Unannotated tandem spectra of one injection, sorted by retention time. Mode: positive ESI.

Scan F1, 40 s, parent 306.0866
261.0287, 100%; 183.0419, 56%; 229.0025, 42%; 306.0867, 35%; 191.0405, 19%; 165.0313, 14%; 117.0104, 8%; 82.9900, 6%; 83.0498, 5%; 262.0320, 4%

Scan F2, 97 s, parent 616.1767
616.1774, 100%; 557.1644, 43%; 498.1507, 24%; 89.0604, 14%; 558.1674, 9%; 133.0863, 8%; 499.1541, 5%; 416.2596, 3%

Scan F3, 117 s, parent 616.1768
616.1775, 100%; 557.1644, 45%; 498.1502, 26%; 558.1686, 11%; 499.1551, 5%

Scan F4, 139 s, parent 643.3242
299.1395, 100%; 59.0613, 39%; 300.1432, 10%; 571.1812, 7%; 498.1511, 6%; 271.1440, 6%; 585.2719, 5%

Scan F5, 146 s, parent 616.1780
616.1772, 100%; 557.1644, 35%; 498.1512, 26%; 270.3143, 5%; 497.2742, 4%; 558.1641, 4%; 59.0614, 4%; 264.1333, 4%; 91.9299, 3%; 280.8744, 3%; 70.9428, 2%; 63.0928, 2%

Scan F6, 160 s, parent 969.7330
667.5090, 100%; 325.2120, 33%; 969.7332, 23%; 668.5131, 21%; 666.5129, 14%; 630.1897, 6%; 631.1948, 5%

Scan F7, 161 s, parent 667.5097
667.5090, 100%; 59.0612, 16%; 405.2786, 2%; 496.4115, 2%; 184.0746, 2%; 58.0110, 2%; 110.9802, 1%

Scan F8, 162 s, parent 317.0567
317.0565, 100%; 289.0615, 40%; 231.0558, 37%; 243.0551, 6%; 59.0612, 3%; 91.9295, 2%; 290.0647, 2%; 169.0553, 2%

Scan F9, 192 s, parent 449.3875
59.0613, 100%; 336.3263, 23%; 368.3526, 22%; 404.3296, 13%; 149.0237, 6%; 319.2998, 6%

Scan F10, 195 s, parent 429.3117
390.3345, 100%; 391.3380, 62%; 429.3125, 27%; 392.3408, 15%; 174.1489, 8%; 377.3224, 5%; 376.3192, 5%; 297.2794, 5%; 165.0914, 4%

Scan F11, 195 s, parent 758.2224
299.0615, 100%; 91.0580, 57%; 73.0475, 49%; 167.0560, 42%; 503.1090, 30%; 149.0451, 26%; 359.0287, 25%; 239.0956, 24%; 429.0888, 13%; 344.9760, 12%; 225.0441, 12%; 281.0516, 12%; 300.0601, 11%; 285.0096, 9%; 758.2159, 8%; 414.0151, 7%; 491.2480, 7%; 641.5427, 7%; 728.1558, 7%; 313.8817, 6%; 184.0744, 6%; 70.9929, 6%; 71.0646, 5%; 65.9444, 5%

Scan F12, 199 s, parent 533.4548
88.1128, 100%; 533.4556, 73%; 59.0614, 22%; 226.7478, 4%; 455.8254, 4%

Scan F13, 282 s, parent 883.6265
413.2664, 100%; 493.3506, 88%; 414.2697, 16%; 327.2538, 15%; 494.3558, 11%; 127.1124, 11%; 91.9363, 5%; 301.1413, 5%; 349.2365, 5%; 493.2810, 4%

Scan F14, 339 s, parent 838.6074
184.0737, 100%; 780.5538, 19%; 86.0972, 17%; 125.0000, 9%

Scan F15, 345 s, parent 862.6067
184.0736, 100%; 804.5504, 23%; 86.0971, 17%; 125.0002, 9%

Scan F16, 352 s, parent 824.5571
184.0736, 100%; 86.0971, 15%; 824.5572, 13%; 125.0002, 7%

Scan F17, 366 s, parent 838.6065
184.0736, 100%; 86.0971, 18%; 780.5577, 17%; 125.0007, 9%

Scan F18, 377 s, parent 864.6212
184.0735, 100%; 806.5696, 21%; 86.0971, 17%; 125.0001, 9%; 807.5750, 6%

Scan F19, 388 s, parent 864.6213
184.0736, 100%; 806.5696, 25%; 86.0971, 17%; 807.5748, 10%; 125.0002, 8%

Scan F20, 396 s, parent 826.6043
184.0736, 100%; 768.5544, 22%; 86.0971, 18%; 125.0001, 9%; 769.5601, 6%

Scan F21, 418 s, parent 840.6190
184.0736, 100%; 782.5701, 19%; 86.0971, 15%; 125.0001, 8%; 783.5734, 7%

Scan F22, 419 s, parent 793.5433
184.0735, 100%; 725.5577, 77%; 86.0971, 55%; 542.4910, 48%; 146.9818, 43%; 726.5599, 22%; 666.4831, 19%; 793.5544, 14%; 543.4933, 12%; 125.0001, 10%; 81.0708, 5%; 667.4860, 5%; 71.0737, 5%; 95.0862, 4%

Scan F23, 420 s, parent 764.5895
184.0734, 100%; 706.5381, 17%; 86.0971, 15%; 125.0001, 8%; 185.0770, 4%

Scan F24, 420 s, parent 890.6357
184.0735, 100%; 832.5852, 22%; 86.0971, 17%; 125.0001, 9%; 833.5891, 7%

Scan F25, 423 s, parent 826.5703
184.0735, 100%; 86.0972, 15%; 826.5729, 14%; 125.0002, 9%

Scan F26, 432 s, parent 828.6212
184.0735, 100%; 770.5696, 17%; 86.0971, 16%; 125.0001, 8%; 771.5728, 5%; 185.0766, 4%

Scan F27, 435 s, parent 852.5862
184.0736, 100%; 86.0971, 18%; 852.5885, 13%; 125.0002, 9%

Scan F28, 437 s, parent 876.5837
184.0736, 100%; 86.0971, 18%; 876.5882, 17%; 125.0000, 11%

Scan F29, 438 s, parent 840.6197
184.0736, 100%; 86.0971, 16%; 782.5710, 15%; 125.0002, 10%; 783.5731, 4%

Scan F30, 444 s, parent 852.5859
184.0736, 100%; 86.0971, 17%; 852.5896, 15%; 125.0002, 10%

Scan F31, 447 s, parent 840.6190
184.0735, 100%; 782.5695, 21%; 86.0971, 16%; 125.0001, 9%; 783.5739, 5%

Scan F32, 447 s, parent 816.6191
184.0735, 100%; 758.5697, 21%; 86.0971, 15%; 125.0001, 8%; 759.5727, 6%

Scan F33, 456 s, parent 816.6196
184.0735, 100%; 758.5697, 19%; 86.0971, 14%; 125.0001, 8%; 759.5735, 6%

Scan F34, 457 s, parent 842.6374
184.0735, 100%; 784.5853, 18%; 86.0971, 17%; 125.0001, 9%; 785.5897, 4%

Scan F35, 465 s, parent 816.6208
184.0735, 100%; 758.5699, 21%; 86.0971, 15%; 125.0001, 8%; 759.5739, 6%

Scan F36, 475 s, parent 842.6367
184.0735, 100%; 784.5859, 18%; 86.0971, 15%; 125.0001, 8%; 785.5897, 5%

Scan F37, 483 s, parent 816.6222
184.0737, 100%; 758.5706, 20%; 86.0971, 16%; 125.0002, 8%; 759.5703, 7%

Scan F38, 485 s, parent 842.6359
184.0735, 100%; 784.5847, 20%; 86.0971, 16%; 125.0002, 8%; 785.5890, 5%

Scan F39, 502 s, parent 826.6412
184.0736, 100%; 768.5909, 17%; 86.0971, 14%; 125.0001, 8%; 769.5902, 5%

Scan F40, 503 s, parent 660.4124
660.4136, 100%; 59.0613, 58%; 526.4393, 27%; 512.4445, 15%; 584.3976, 8%; 588.4564, 7%; 527.4438, 6%; 252.2329, 6%; 513.4494, 4%; 562.4191, 3%

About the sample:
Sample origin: Homo sapiens
Sample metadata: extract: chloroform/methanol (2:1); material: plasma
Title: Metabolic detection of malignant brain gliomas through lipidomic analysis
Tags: Malignant brain gliomas, Lipidomics
MassIVE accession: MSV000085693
